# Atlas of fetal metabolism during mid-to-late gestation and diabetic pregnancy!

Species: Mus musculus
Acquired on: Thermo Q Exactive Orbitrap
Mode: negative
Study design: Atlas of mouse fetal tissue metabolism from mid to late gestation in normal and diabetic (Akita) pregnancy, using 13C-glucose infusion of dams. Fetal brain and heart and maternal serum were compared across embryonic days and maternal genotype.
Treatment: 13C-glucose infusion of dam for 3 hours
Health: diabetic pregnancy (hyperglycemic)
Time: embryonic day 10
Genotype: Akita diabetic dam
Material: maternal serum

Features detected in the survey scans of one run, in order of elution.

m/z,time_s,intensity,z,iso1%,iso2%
377.1403,252,3.5e4,-,-,-
390.1555,252,3.5e4,-,-,-
296.0984,252,3.3e4,-,-,-
395.1871,252,3.2e4,-,-,-
166.9557,252,2.8e4,-,-,-
377.1039,252,2.4e4,-,-,-
103.0670,255,3.3e5,-,-,-
89.0177,255,3.0e5,-,-,-
89.0280,255,2.1e5,-,-,-
89.0293,255,1.4e5,-,-,-
92.0423,255,1.2e5,-,-,-
92.0095,255,1.1e5,-,-,-
92.0567,255,8.1e4,-,-,-
366.9614,255,6.6e4,-,-,-
409.0452,255,5.7e4,-,-,-
466.1026,255,4.3e4,-,-,-
173.9559,255,4.0e4,-,-,-
211.0072,255,3.8e4,-,-,-
94.9891,255,3.3e4,-,-,-
290.9815,255,3.1e4,-,-,-
133.0297,255,2.9e4,-,-,-
263.1225,255,2.6e4,-,-,-
279.0668,255,2.1e4,-,-,-
180.0651,255,2.1e4,-,-,-
174.1029,255,1.9e4,-,-,-
190.0504,258,4.2e5,1,14,-
221.0108,258,2.9e5,-,-,-
100.9840,258,2.9e5,-,-,-
245.0766,258,2.9e5,1,11,-
182.9544,258,8.7e4,-,-,-
239.0387,258,7.2e4,-,-,-
90.0484,258,6.3e4,-,-,-
94.0369,258,5.0e4,-,-,-
93.0160,258,4.5e4,-,-,-
375.1578,258,3.6e4,-,-,-
232.9233,258,3.6e4,-,-,-
148.0597,258,3.4e4,-,-,-
479.1495,258,3.2e4,-,-,-
220.1455,258,2.4e4,-,-,-
404.1294,258,2.4e4,-,-,-
292.1915,258,2.0e4,-,-,-
103.0024,258,1.9e4,-,-,-
193.0605,258,1.7e4,-,-,-
270.9742,262,2.3e5,-,-,-
71.0123,262,1.2e5,-,-,-
250.0354,262,1.1e5,-,-,-
287.9883,262,1.1e5,-,-,-
233.0825,262,9.0e4,-,-,-
336.0709,262,8.4e4,-,-,-
263.0220,262,7.9e4,-,-,-
92.0362,262,6.8e4,-,-,-
241.1011,262,5.5e4,-,-,-
336.8969,262,5.3e4,-,-,-
188.0596,262,5.1e4,-,-,-
164.0336,262,5.0e4,-,-,-
174.0391,262,4.6e4,-,-,-
260.0583,262,3.1e4,-,-,-
334.0253,262,3.0e4,-,-,-
178.0164,262,2.6e4,-,-,-
117.0353,262,2.4e4,-,-,-
317.0156,262,2.0e4,-,-,-
137.0227,262,1.7e4,-,-,-
288.9847,265,4.8e5,-,-,-
89.0110,265,3.6e5,-,-,-
236.0843,265,2.7e5,-,-,-
226.0819,265,2.5e5,1,14,-
170.9952,265,2.2e5,-,-,-
189.0562,265,1.9e5,1,14,31
130.1014,265,1.7e5,-,-,-
237.0879,265,1.1e5,-,-,-
238.0910,265,9.8e4,-,-,-
110.0342,265,7.4e4,-,-,-
269.9779,265,6.1e4,-,-,-
192.9966,265,6.0e4,-,-,-
374.1551,265,5.8e4,-,-,-
289.9846,265,5.1e4,-,-,-
381.2013,265,5.1e4,-,-,-
328.0439,265,4.4e4,-,-,-
208.9331,265,4.1e4,-,-,-
279.0376,265,3.9e4,-,-,-
291.9948,265,3.8e4,-,-,-
413.1659,265,3.0e4,-,-,-
244.1177,265,2.8e4,-,-,-
252.9594,265,2.8e4,-,-,-
187.0233,265,2.6e4,-,-,-
166.0597,265,2.6e4,-,-,-
290.9901,265,2.2e4,-,-,-
269.1019,265,2.1e4,-,-,-
89.0267,268,2.2e5,-,-,-
89.0353,268,1.6e5,-,-,-
130.0459,268,9.6e4,-,-,-
130.0898,268,8.6e4,-,-,-
154.9455,268,8.0e4,-,-,-
115.0019,268,7.2e4,-,-,-
162.0213,268,6.2e4,-,-,-
192.0320,268,4.6e4,-,-,-
130.0653,268,3.9e4,-,-,-
142.0856,268,3.8e4,-,-,-
136.0679,268,3.6e4,-,-,-
135.0295,268,3.4e4,-,-,-
